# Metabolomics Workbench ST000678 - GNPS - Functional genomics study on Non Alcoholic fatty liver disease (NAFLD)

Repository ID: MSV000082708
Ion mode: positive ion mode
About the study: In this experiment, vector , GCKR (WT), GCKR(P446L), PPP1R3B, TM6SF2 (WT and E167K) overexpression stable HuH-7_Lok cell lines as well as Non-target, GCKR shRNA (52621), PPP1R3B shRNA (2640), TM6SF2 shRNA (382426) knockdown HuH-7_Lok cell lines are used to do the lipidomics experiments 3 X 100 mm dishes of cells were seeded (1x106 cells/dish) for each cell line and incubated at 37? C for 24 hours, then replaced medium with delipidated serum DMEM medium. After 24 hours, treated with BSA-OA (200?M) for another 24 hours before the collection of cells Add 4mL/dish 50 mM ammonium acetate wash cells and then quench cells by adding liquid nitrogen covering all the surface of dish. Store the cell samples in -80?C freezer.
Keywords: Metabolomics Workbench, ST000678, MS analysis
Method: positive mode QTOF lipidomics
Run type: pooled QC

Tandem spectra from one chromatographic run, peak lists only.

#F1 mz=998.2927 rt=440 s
mz,intensity
998.2919,999
371.1008,237
355.0684,203
429.0885,139
963.2499,135
445.1198,116
341.0231,75
503.1061,67
281.0486,54
445.1377,33
519.1288,26
223.0627,21
281.0649,18
947.2242,13
221.0875,11
266.9900,11
369.1416,11
593.1612,10
519.1102,10
503.0782,9
267.0075,9
207.0341,8
297.0782,7

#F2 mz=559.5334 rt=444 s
mz,intensity
524.4757,999
314.2745,249
313.2730,197
286.2454,180
285.2410,166
542.4853,66

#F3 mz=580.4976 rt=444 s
mz,intensity
517.4556,999
302.1472,280
301.1331,219
562.5676,173
580.5056,155
563.5651,137
545.4460,119
301.1479,97
339.2947,63
562.4816,58
562.5355,46
521.0610,44
563.4963,35
563.6101,35

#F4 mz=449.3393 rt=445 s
mz,intensity
449.3409,999
59.0627,555
419.3082,50

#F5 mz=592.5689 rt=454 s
mz,intensity
574.5562,999
262.2508,400
592.5683,253
556.5481,62
290.2818,56
280.2665,54
250.2505,37
264.2693,36

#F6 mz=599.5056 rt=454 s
mz,intensity
564.5070,999
340.2922,246
299.2568,230
300.2607,200
339.2892,171
311.2577,106
328.2940,100
312.2598,90
327.2897,89
582.5146,81

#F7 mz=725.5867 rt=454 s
mz,intensity
665.4620,999
609.3997,201
664.4602,179
553.3322,91
608.3980,79
497.2722,58
552.3367,53
496.2709,51
495.2659,35
551.3269,34

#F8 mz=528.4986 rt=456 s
mz,intensity
309.2786,999
511.4680,449
528.4995,379
371.3178,250
265.2552,59

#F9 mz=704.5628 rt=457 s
mz,intensity
704.5683,999
313.2748,155
392.2901,112
420.3132,71
184.0742,66
392.3068,37
436.2746,37
563.5593,33
285.2334,32
669.5514,26
563.5414,23
341.2932,22
519.3879,18
285.2469,17
312.3244,14
335.2922,11
563.5258,9
485.3939,9
383.3027,8

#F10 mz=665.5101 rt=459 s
mz,intensity
665.5042,999
609.3989,171
553.3341,116
497.2741,87
496.2657,75
552.3337,47
608.3940,40
440.2061,19
441.2101,19
495.2657,15
439.2054,8
385.1467,6
551.3242,6
384.1489,5

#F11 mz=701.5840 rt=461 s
mz,intensity
701.5787,999
59.0636,133
666.5550,21

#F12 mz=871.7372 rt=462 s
mz,intensity
813.6790,999
184.0723,125

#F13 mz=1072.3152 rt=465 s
mz,intensity
1072.3088,999
355.0706,140
371.1011,114
1037.2793,103
429.0885,84
445.1218,79
503.1064,44
281.0505,41
341.0194,33
664.4733,18
266.9985,13
519.1415,13
223.0645,10
221.0842,9
297.0804,8
577.1260,8
415.0408,7
815.1902,7
593.1711,7
665.4770,6
369.1178,6
1021.2343,6
577.1513,5

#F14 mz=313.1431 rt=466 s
mz,intensity
149.0226,999
91.0546,760
313.1408,612
205.0831,337
296.1976,217
257.2513,142
263.2360,123
239.2337,98
109.1029,92
57.0713,62
65.0405,61
257.2343,61
137.1291,59
239.0657,58
205.1048,54
71.0901,48
81.0729,45
95.0862,37

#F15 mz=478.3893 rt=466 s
mz,intensity
88.1129,999
478.3947,980

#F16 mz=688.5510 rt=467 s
mz,intensity
671.5360,999
653.5437,253
149.0213,186
340.2946,186
341.2977,117
339.2877,112
366.3110,111
365.3065,86
314.2743,84
367.3078,79
541.3865,73
265.2498,59
393.3738,55
670.5616,44
313.2782,43
364.2907,42
363.2852,42
391.3307,38
389.2996,38
653.5875,37
283.2653,37
314.2574,37
261.1443,35
111.1163,35
167.0330,35
287.2290,33
315.2772,32
289.2523,30

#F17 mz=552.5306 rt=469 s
mz,intensity
264.2685,999
534.5297,784
282.2809,161
268.2509,139
494.2672,72
252.2729,69
268.2752,53
240.2436,50
195.1321,45

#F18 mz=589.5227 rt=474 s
mz,intensity
589.5219,999
554.5100,325
315.2792,142
314.2779,110
316.2841,73
313.2728,46
572.5234,21
552.5034,18
553.5122,14
265.2493,11
339.2878,10
587.6484,10

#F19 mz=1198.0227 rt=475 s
mz,intensity
602.5395,999
832.6551,768
629.4969,731
617.5026,630
603.5067,624
601.5381,580
629.5264,525
603.5557,441
617.5300,320
591.5140,276
591.4810,187
1180.8480,74
604.5616,53
603.5936,53

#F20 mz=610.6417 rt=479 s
mz,intensity
575.5029,999
339.2891,589
311.2581,415
313.2761,198
341.3039,92
577.5182,90
593.4996,75
337.2765,68
355.0727,63
593.5352,41
326.3017,32

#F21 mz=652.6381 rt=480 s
mz,intensity
617.5407,999
381.2994,951
353.2692,930
575.5054,462
634.6113,391
635.5467,297
547.4709,113
340.2938,102
328.2913,86
341.2966,72
339.2903,69
352.2966,62
379.3141,56
314.2747,55
409.3304,54
286.2675,48
327.2874,47
59.0629,44
268.2607,40
329.2934,38
351.2792,38
265.2531,37
264.2736,36
616.5530,34
313.2740,33
616.6102,33
378.3058,32

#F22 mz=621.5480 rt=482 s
mz,intensity
603.5820,999
621.5505,735
339.2899,719
236.2368,233
237.2404,153
585.5776,112
265.2523,62
254.2484,37

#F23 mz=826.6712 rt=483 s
mz,intensity
826.6642,999
685.6125,369
184.0730,109
808.6921,67
646.6408,21
767.6101,15
684.6013,14

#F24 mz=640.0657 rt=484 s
mz,intensity
604.5378,999
340.2931,876
339.2894,778
605.5426,191
622.5492,130
341.2965,67
265.2509,30

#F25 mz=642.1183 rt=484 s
mz,intensity
606.5424,999
341.2943,423
340.2923,369
342.2981,244
339.2898,147
607.5463,140
624.5594,90
604.5381,60
605.5507,46

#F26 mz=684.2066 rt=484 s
mz,intensity
684.2021,999
429.0892,341
341.0185,203
355.0708,141
221.0838,64
281.0502,41
207.0308,32
266.9989,30
400.9845,24
147.0643,18
295.1024,15

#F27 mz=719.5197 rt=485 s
mz,intensity
719.5145,999
659.4908,397
321.2092,348
377.2359,24
578.5364,23
603.4781,15
604.5361,14
578.5119,13

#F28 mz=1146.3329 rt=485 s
mz,intensity
1146.3269,999
355.0715,125
371.0984,122
429.0871,119
445.1204,87
1111.2852,67
503.1128,39
341.0183,38
281.0490,34
1111.3219,27
519.1396,14
266.9992,12
577.1343,11
295.1040,10
1095.2694,10
221.0824,10
873.2215,10
415.0345,8
297.0799,8
651.1531,7
1111.3867,6
836.1655,6
369.1190,5
223.0649,5

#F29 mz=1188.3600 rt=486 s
mz,intensity
1188.3494,999
878.1342,31
59.0633,11
567.5336,8
566.5690,8

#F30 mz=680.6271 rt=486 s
mz,intensity
663.4567,999
607.3938,329
551.3297,229
495.2673,180
439.2055,44
59.0625,38

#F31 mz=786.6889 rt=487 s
mz,intensity
184.0732,999
624.6310,954
606.6199,528

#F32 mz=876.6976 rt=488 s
mz,intensity
818.6710,999
735.6288,746
184.0725,510
817.5974,111
817.7115,78
577.5190,76
789.6095,57
846.6725,55
603.5278,55
449.4052,38

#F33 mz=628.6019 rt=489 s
mz,intensity
628.5971,999
593.5405,763
262.2530,203
328.2943,169
340.2932,143
329.2952,110
341.2971,107
327.2899,81
611.5521,71
339.2900,70
610.5905,69
280.2633,32
592.5378,26

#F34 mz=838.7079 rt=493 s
mz,intensity
697.6155,999
779.6111,756
655.6211,325
411.3852,84
676.6641,76
778.6110,74
654.6155,58
658.6517,48

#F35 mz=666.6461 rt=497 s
mz,intensity
631.5615,999
649.5724,315
342.3097,141
341.3029,122
364.2943,115
365.2997,95
343.3132,89
340.2931,68
314.2788,52
363.2924,48
367.3103,40
339.2916,39
366.3106,36
392.3272,36
630.5562,36
290.2577,35
313.2749,34
393.3304,32
395.3177,31

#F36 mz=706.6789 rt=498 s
mz,intensity
706.6755,999
59.0619,198
184.0723,22
689.5787,20
704.3939,13
671.5571,10
629.5361,10
648.6465,10
643.6207,9
60.0826,9
60.0646,8
630.6098,7
648.6233,6

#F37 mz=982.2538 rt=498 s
mz,intensity
982.2642,999
371.1028,140
355.0708,122
445.1220,112
429.0895,80
341.0189,39
281.0521,35
519.1406,21
297.0869,19
267.0009,15
223.0657,13
503.1182,9
839.6957,8
521.1160,8
503.1013,5

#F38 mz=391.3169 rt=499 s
mz,intensity
149.0233,999
167.0337,138
279.1586,83

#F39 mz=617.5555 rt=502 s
mz,intensity
617.5522,999
582.5457,188
599.5977,124
315.2777,48
343.3084,38
250.2520,36
314.2772,36
342.3120,31
262.2516,28
316.2821,27
344.3134,23
251.2528,21
313.2719,20
263.2573,20
341.3027,17
580.5359,15
581.5468,14
581.5276,8
615.5811,7
354.3706,7
342.2945,6
277.2797,6
587.5859,6

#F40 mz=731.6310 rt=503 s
mz,intensity
731.6238,999
59.0619,118
630.6191,61
184.0738,42
671.5350,21
590.5972,19
671.5120,19
342.3167,11
432.3118,10
577.5463,9
309.2459,9
331.2455,7
590.5333,6
